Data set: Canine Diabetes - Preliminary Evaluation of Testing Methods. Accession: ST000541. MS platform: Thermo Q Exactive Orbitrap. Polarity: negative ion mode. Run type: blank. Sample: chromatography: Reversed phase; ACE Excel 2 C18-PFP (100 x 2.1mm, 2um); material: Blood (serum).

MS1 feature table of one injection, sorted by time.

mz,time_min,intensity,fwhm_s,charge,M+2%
128.9597,11.51,4.0e4,134,-,-
75.0082,11.51,3.7e4,80,-,-
89.0241,11.51,9.8e4,39,-,-
125.0356,11.51,3.7e4,65,-,-
387.2864,11.52,1.5e5,3,1,-
170.9442,11.52,7.8e4,63,-,-
91.0296,11.52,4.0e4,16,-,-
164.9570,11.52,7.1e4,77,-,-
304.9140,11.53,5.3e4,38,-,-
331.2491,11.55,7.6e4,3,1,-
175.9594,11.56,1.1e5,58,-,-
270.2074,11.56,6.0e4,2,1,-
201.1496,11.57,7.7e4,3,1,-
258.9156,11.57,8.2e4,123,-,-
378.9183,11.57,4.0e4,52,-,-
144.9431,11.59,3.1e4,78,-,-
257.1757,11.60,4.2e4,3,1,-
310.9309,11.61,8.6e4,56,-,-
127.8737,11.61,3.1e4,36,-,-
164.9272,11.62,2.9e5,59,-,-
166.9243,11.62,9.7e4,60,-,-
335.1250,11.62,3.2e4,2,1,-
93.0075,11.62,8.4e4,5,-,-
114.9899,11.62,6.9e4,160,-,-
251.0924,11.64,7.3e4,2,-,-
367.2066,11.64,4.2e4,3,-,-
178.9489,11.64,6.8e4,59,-,-
207.1026,11.64,6.8e4,2,1,-
459.1915,11.64,4.5e4,4,1,-
365.2098,11.65,1.3e5,4,1,-
465.2082,11.65,4.9e4,4,-,-
253.1444,11.66,1.7e5,2,1,-
387.1920,11.66,4.8e4,4,1,-
237.1131,11.66,3.8e4,2,-,-
267.0661,11.67,4.3e4,2,1,-
201.1496,11.69,6.1e4,3,1,-
331.2496,11.70,1.1e5,2,1,-
500.2785,11.71,5.3e4,6,1,-
90.9332,11.72,5.4e4,2,-,-
588.3306,11.72,5.0e4,23,1,-
176.9604,11.73,4.3e4,58,-,-
93.0074,11.73,8.5e4,11,-,-
102.9487,11.73,5.8e4,156,-,-
207.9311,11.75,4.2e4,69,-,-
311.1864,11.78,2.1e5,2,1,-
193.0869,11.78,7.7e4,3,1,-
90.9809,11.79,3.4e4,14,-,-
88.9877,11.80,9.2e4,9,-,-
104.9537,11.81,2.0e5,122,-,-
325.2019,11.81,1.2e5,2,1,-
92.9278,11.81,7.8e4,105,-,-
232.9146,11.81,5.8e4,53,-,-
136.9097,11.81,5.1e4,114,-,-
94.9247,11.81,4.7e4,65,-,-
253.1809,11.81,4.3e4,2,-,-
248.9603,11.82,1.8e5,122,-,-
90.9332,11.82,5.7e4,8,-,-
236.1418,11.83,3.1e4,3,-,-
287.2228,11.85,5.1e4,2,1,-
316.9477,11.85,6.2e4,76,-,-
241.1445,11.85,3.6e4,10,1,-
207.1389,11.86,1.7e5,3,1,-
201.9913,11.87,1.7e5,3,1,29
90.9332,11.87,6.1e4,3,-,-
331.2491,11.89,1.2e5,2,1,-
93.0075,11.89,8.5e4,7,-,-
307.1551,11.91,1.0e5,3,1,-
92.0250,11.93,1.3e5,13,-,-
237.1165,11.93,3.2e4,6,-,-
117.0193,11.93,5.7e4,3,-,-
401.2939,11.93,4.4e4,2,1,32
197.0819,11.95,9.8e4,3,1,-
240.0877,11.96,1.7e5,3,1,-
382.1482,11.96,4.7e4,2,1,-
90.9332,11.97,6.1e4,5,-,-
257.1758,12.00,1.4e5,2,1,-
377.1578,12.00,3.3e4,3,-,-
90.9332,12.01,6.4e4,8,-,-
183.1025,12.01,5.2e4,2,-,-
201.1496,12.01,5.1e4,3,-,-
564.3308,12.02,3.7e4,19,-,-
93.0075,12.06,8.8e4,17,-,-
213.0556,12.06,8.5e4,2,1,-
166.0510,12.06,4.4e4,4,-,-
91.0296,12.07,3.9e4,24,-,-
191.1077,12.07,3.4e4,3,-,-
279.1600,12.07,8.0e4,2,1,-
500.2783,12.07,6.6e4,4,1,-
261.1492,12.07,3.2e4,2,-,-
90.9808,12.08,3.2e4,11,-,-
197.9631,12.09,1.2e5,61,-,-
236.1417,12.10,9.4e4,2,1,-
177.0920,12.10,8.3e4,3,1,-
211.1339,12.10,3.2e4,3,-,-
236.1055,12.11,1.4e5,2,1,-
221.1543,12.11,1.2e5,2,1,-
329.1524,12.11,1.2e5,2,1,36
220.1459,12.11,6.4e4,2,-,-
429.1509,12.11,5.7e4,2,1,-
423.1335,12.11,3.6e4,2,-,-
273.2071,12.12,8.4e4,2,1,-
351.1343,12.12,6.3e4,2,1,31
431.2204,12.12,5.9e4,2,1,37
395.2436,12.12,8.2e4,2,1,-
94.9804,12.15,3.3e4,116,-,-
119.9470,12.16,1.8e5,62,-,-
92.0250,12.16,1.3e5,30,1,-
169.1233,12.16,6.9e4,2,1,-
377.1580,12.17,8.7e4,2,1,-
355.1763,12.17,3.7e4,2,1,-
90.9332,12.18,7.1e4,4,-,-
207.1389,12.19,2.7e5,3,1,-
238.9316,12.19,5.0e4,87,-,-
243.1964,12.20,8.0e4,3,1,-
146.9660,12.20,2.3e5,62,-,-
307.1547,12.22,5.4e4,2,1,-
167.9317,12.23,3.6e4,61,-,-
110.0359,12.24,9.0e4,35,-,-
136.0517,12.24,8.0e4,17,-,-
588.3306,12.24,3.7e4,9,-,-
91.0296,12.24,4.7e4,11,-,-
93.0075,12.25,8.1e4,10,-,-
283.1915,12.25,3.5e4,3,-,-
435.2963,12.26,6.8e4,2,1,-
215.1650,12.27,3.2e4,3,-,-
121.9441,12.28,6.5e4,62,-,-
287.2227,12.28,6.9e4,2,1,-
129.9758,12.29,2.7e5,62,-,-
252.0876,12.29,3.3e4,2,-,-
355.1763,12.30,4.1e4,3,-,-
345.1473,12.31,4.5e4,2,-,-
89.0240,12.31,8.8e4,23,-,-
343.2124,12.32,7.0e4,3,1,-
435.2963,12.33,3.0e5,2,1,5
425.2677,12.33,1.1e5,2,1,32
82.9536,12.33,7.4e4,89,-,-
180.8996,12.35,1.1e5,103,-,-
136.8947,12.35,1.1e5,66,-,-
307.1552,12.35,3.3e4,3,-,-
90.9332,12.37,8.0e4,17,-,-
239.1289,12.41,3.2e4,3,-,-
287.2227,12.42,7.1e4,2,1,-
309.1707,12.42,2.4e5,5,1,-
277.1806,12.42,9.2e4,2,1,-
368.9764,12.47,5.1e4,8,-,-
149.0469,12.47,3.4e4,9,-,-
271.1914,12.48,9.6e4,2,1,-
377.1578,12.51,3.4e4,2,-,-
315.2539,12.52,6.8e4,3,1,-
90.9810,12.52,3.3e4,4,-,-
437.2404,12.53,1.4e5,3,1,-
251.1321,12.53,1.3e5,7,-,-
785.4737,12.53,1.5e5,2,1,44
492.1804,12.53,3.7e4,2,1,-
488.2379,12.54,1.0e5,4,1,-
524.2783,12.57,1.1e5,3,1,-
146.9659,12.58,1.8e5,40,-,-
167.9317,12.58,3.2e4,30,-,-
93.0074,12.59,8.8e4,59,-,-
197.9631,12.60,8.5e4,32,-,-
91.0296,12.60,4.1e4,24,-,-
307.1163,12.61,1.0e5,2,1,-
324.1063,12.61,3.7e4,2,-,-
500.2785,12.61,2.9e5,3,1,5
195.1389,12.61,6.0e4,2,-,-
476.2781,12.62,8.6e4,3,-,-
255.1965,12.62,4.6e4,2,-,-
90.9332,12.62,8.3e4,11,-,-
271.0643,12.64,4.5e4,3,1,-
300.0669,12.64,8.2e4,3,1,-
290.0383,12.65,5.6e4,3,1,35
257.0486,12.65,7.1e4,3,1,-
276.0224,12.65,4.5e4,3,-,-
286.0513,12.66,6.6e4,3,1,-
215.1651,12.66,4.5e4,3,-,-
89.0240,12.67,8.1e4,90,-,-
379.1736,12.68,4.6e4,2,-,-
368.9763,12.70,2.3e5,7,-,-
346.9744,12.71,4.4e4,7,-,-
213.8798,12.72,5.0e4,54,-,-
239.1288,12.73,1.3e5,3,1,-
476.2783,12.75,7.7e4,2,1,-
524.2783,12.75,6.4e4,2,1,-
133.0520,12.75,4.1e4,1,-,-
145.9316,12.75,3.8e4,43,-,-
500.2784,12.75,2.3e5,3,1,5
223.9087,12.75,3.4e4,42,-,-
588.3305,12.76,1.2e5,4,1,6
193.1594,12.76,3.4e4,2,-,-
393.1009,12.76,1.9e5,2,1,-
351.1344,12.76,8.4e4,2,1,28
429.1508,12.76,8.2e4,2,1,-
441.1064,12.76,6.4e4,2,1,37
412.0750,12.76,6.1e4,2,1,32
439.1056,12.76,3.4e4,2,-,-
329.1523,12.77,1.2e5,2,1,36
422.1041,12.77,5.7e4,2,1,-
423.1339,12.77,3.9e4,2,-,-
438.0983,12.77,3.3e4,2,-,-
383.2419,12.78,7.0e4,2,1,-
92.0066,12.78,2.1e5,25,-,-
351.2305,12.78,3.2e4,2,-,-
90.9810,12.78,3.2e4,5,-,-
564.3307,12.79,9.3e4,5,1,-
396.0006,12.79,6.0e4,3,1,17
359.0843,12.79,3.5e4,3,-,-
91.0216,12.80,3.7e4,3,-,-
349.0548,12.80,3.1e4,3,-,-
183.1389,12.81,4.0e4,2,-,-
305.1756,12.81,3.5e4,2,-,-
526.2939,12.83,3.8e4,3,-,-
165.8944,12.84,1.8e5,84,-,-
335.0510,12.84,4.5e4,2,-,-
121.9047,12.86,1.3e5,83,-,-
238.0722,12.86,3.6e4,3,-,-
90.9332,12.88,8.5e4,17,-,-
120.9077,12.88,4.7e4,69,-,-
188.9331,12.89,4.1e4,134,-,-
249.1495,12.89,8.8e4,2,1,-
174.9260,12.89,7.3e4,117,-,-
214.0509,12.89,5.1e4,3,1,-
229.1808,12.91,4.1e4,3,-,-
164.8972,12.92,6.2e4,59,-,-
240.9108,12.92,3.2e4,125,-,-
249.1131,12.93,1.6e5,2,1,-
263.1651,12.94,1.5e5,2,1,-
451.2290,12.95,4.5e4,2,-,-
373.2124,12.95,3.8e4,2,-,-
351.2306,12.95,1.5e5,2,1,26
415.1790,12.95,4.5e4,2,1,37
177.9031,12.95,3.9e4,33,-,-
285.2070,12.96,8.0e4,2,1,-
116.9614,12.96,3.9e4,14,-,-
132.0567,12.97,3.8e4,2,-,-
118.9237,12.97,9.6e4,46,-,-
92.0250,12.99,1.3e5,44,-,-
295.1550,12.99,2.9e5,2,1,-
171.9317,12.99,3.6e4,57,-,-
112.9986,13.00,1.5e5,5,-,-
243.1963,13.02,4.3e4,2,-,-
116.8946,13.03,3.8e4,11,-,-
161.9028,13.04,3.1e4,47,-,-
333.1351,13.08,4.0e4,6,-,-
271.2277,13.09,3.1e4,10,-,-
313.2383,13.09,8.3e4,3,1,-
137.8982,13.12,4.3e4,108,-,-
297.1527,13.13,2.0e5,24,1,-
117.9200,13.13,3.6e4,2,-,-
361.1630,13.13,7.4e4,3,1,-
339.1817,13.13,3.9e4,4,-,-
117.0611,13.13,3.3e4,3,-,-
116.8942,13.14,5.3e4,8,-,-
157.0516,13.14,3.4e4,3,-,-
116.9616,13.18,5.2e4,11,-,-
371.2436,13.18,3.6e4,2,-,-
266.1032,13.19,9.3e4,3,1,-
101.9409,13.19,5.5e4,126,-,-
299.9189,13.20,4.9e4,105,-,-
90.9806,13.21,3.3e4,10,-,-
99.9255,13.21,2.2e5,48,-,-
121.0520,13.21,3.5e4,9,-,-
377.1058,13.23,4.7e4,2,1,-
345.1682,13.23,3.1e4,2,-,-
277.1806,13.24,2.3e5,2,1,-
116.8954,13.24,5.5e4,8,-,-
406.1084,13.24,4.0e4,2,1,-
116.7946,13.24,3.1e4,2,-,-
117.0606,13.24,4.9e4,2,-,-
116.7983,13.24,3.2e4,1,-,-
88.9876,13.25,4.5e4,1,-,-
347.1992,13.26,3.8e4,3,1,-
313.2383,13.27,9.9e4,3,1,-
239.0677,13.27,5.2e4,2,-,-
271.2277,13.28,7.8e4,2,1,-
257.9190,13.29,3.7e4,98,-,-
99.9254,13.31,2.3e5,4,-,-
362.8752,13.31,8.1e4,129,-,-
91.0296,13.31,5.2e4,36,-,-
118.9234,13.33,5.8e4,2,-,-
96.9693,13.33,1.3e5,6,-,-
90.9798,13.33,3.5e4,4,-,-
271.0642,13.34,7.5e4,2,1,-
246.8861,13.34,6.1e4,74,-,-
300.0668,13.34,7.5e4,3,1,-
290.0383,13.34,3.9e4,3,-,-
132.0566,13.34,3.6e4,4,-,-
269.1310,13.36,1.5e5,47,-,-
189.9314,13.36,1.9e5,204,-,-
116.8967,13.36,5.6e4,2,-,-
92.0250,13.37,1.2e5,6,-,-
98.9389,13.38,1.3e5,32,-,-
187.9418,13.38,9.7e4,142,-,-
271.2278,13.38,4.1e4,2,-,-
112.9986,13.40,1.4e5,6,-,-
88.9876,13.40,4.0e4,2,-,-
91.0292,13.40,3.8e4,1,-,-
92.0066,13.40,2.0e5,21,-,-
232.9322,13.41,5.2e4,103,-,-
299.2226,13.42,4.8e4,2,-,-
118.9233,13.42,5.0e4,4,-,-
108.0202,13.45,3.3e4,2,-,-
117.0604,13.48,5.6e4,1,-,-
309.1739,13.48,1.3e5,9,-,-
271.2279,13.49,4.0e4,2,-,-
132.0566,13.50,3.9e4,2,-,-
345.1316,13.53,1.0e5,2,1,-
116.8945,13.53,8.2e4,15,-,-
540.3303,13.55,5.0e4,3,1,-
96.9693,13.57,1.2e5,20,-,-
88.9876,13.57,3.4e4,2,-,-
117.0601,13.57,6.8e4,2,-,-
116.9634,13.59,7.2e4,9,-,-
90.9331,13.60,9.0e4,51,-,-
117.0626,13.60,4.8e4,1,-,-
88.9876,13.60,3.4e4,3,-,-
271.2277,13.62,3.7e4,3,-,-
116.8944,13.63,8.3e4,3,1,-
353.2001,13.64,8.9e4,8,-,-
138.0672,13.65,3.4e4,7,-,-
117.0601,13.65,6.8e4,3,-,-
116.7988,13.66,3.7e4,2,-,-
259.0358,13.67,5.5e4,2,-,-
91.0261,13.67,3.3e4,86,-,-
719.5345,13.68,1.1e5,55,-,-
313.2384,13.69,6.4e4,3,1,-
256.0978,13.69,6.4e4,2,1,-
116.8968,13.69,8.1e4,3,-,-
117.0604,13.70,6.9e4,2,-,-
116.7955,13.70,6.7e4,2,-,-
149.0467,13.70,4.4e4,8,-,-
105.0456,13.70,3.4e4,6,-,-
145.9416,13.71,1.3e5,193,-,-
116.9617,13.72,9.1e4,21,-,-
397.2262,13.72,4.0e4,8,-,-
119.0361,13.72,3.1e4,6,-,-
92.0066,13.73,2.0e5,22,-,-
112.9986,13.74,1.3e5,6,-,-
116.7951,13.74,4.7e4,1,-,-
117.0599,13.74,5.4e4,3,-,-
312.1718,13.74,7.1e4,26,-,-
116.7983,13.74,3.6e4,2,-,-
720.5380,13.75,5.1e4,53,-,-
123.9019,13.75,4.5e4,10,-,-
125.0357,13.76,3.2e4,9,-,-
116.9617,13.77,9.2e4,2,-,-
271.2279,13.77,5.0e4,2,-,-
222.0770,13.78,7.5e4,2,1,-
112.9986,13.78,1.1e5,2,-,-
90.9800,13.79,3.2e4,3,-,-
96.9693,13.81,1.0e5,24,-,-
109.0406,13.82,2.6e5,7,1,-
145.0517,13.82,1.8e5,7,-,-
110.0360,13.82,1.5e5,5,-,-
131.0364,13.82,1.3e5,4,-,-
136.0515,13.82,1.1e5,6,-,-
130.0410,13.82,1.1e5,8,-,-
122.0360,13.82,1.0e5,4,-,-
163.0625,13.82,1.0e5,4,-,-
120.0567,13.82,9.1e4,5,-,-
124.0516,13.82,8.7e4,17,-,-
157.0518,13.82,7.6e4,3,-,-
132.0566,13.82,7.2e4,2,-,-
121.0520,13.82,7.2e4,2,-,-
134.0359,13.82,7.1e4,4,-,-
118.0409,13.82,6.9e4,4,-,-
133.0519,13.82,6.8e4,4,-,-
148.0516,13.82,6.7e4,3,-,-
205.9662,13.82,6.5e4,2,-,-
149.0467,13.82,5.7e4,6,-,-
107.0250,13.82,5.7e4,4,-,-
123.0564,13.82,5.3e4,6,-,-
150.0671,13.82,4.8e4,2,-,-
171.0672,13.82,4.1e4,6,-,-
138.0673,13.82,3.9e4,3,-,-
108.0202,13.82,3.9e4,4,-,-
113.0355,13.82,3.5e4,3,-,-
147.0675,13.82,3.3e4,5,-,-
191.0571,13.82,3.2e4,1,-,-
95.0248,13.82,3.2e4,3,-,-
186.0785,13.82,3.1e4,2,-,-
175.0623,13.83,3.4e4,2,-,-
117.0612,13.83,4.0e4,1,-,-
99.9254,13.86,2.7e5,35,-,-
112.9986,13.87,1.2e5,11,-,-
117.0607,13.87,7.2e4,1,-,-
116.7986,13.87,4.3e4,2,-,-
211.0462,13.89,3.5e4,3,-,-
433.1027,13.89,4.4e4,3,1,16
166.0396,13.90,5.8e4,2,-,-
313.2385,13.90,4.6e4,3,-,-
167.0375,13.90,4.0e4,3,-,-
297.2434,13.90,3.9e4,2,-,-
88.9875,13.91,3.4e4,2,-,-
243.1963,13.91,3.3e4,3,-,-
121.0520,13.91,5.6e4,9,-,-
92.0066,13.93,2.0e5,64,-,-
117.0610,13.93,7.1e4,2,-,-
233.1546,13.93,3.5e4,2,-,-
340.8588,13.93,3.3e4,24,-,-
99.9254,13.93,2.8e5,1,-,-
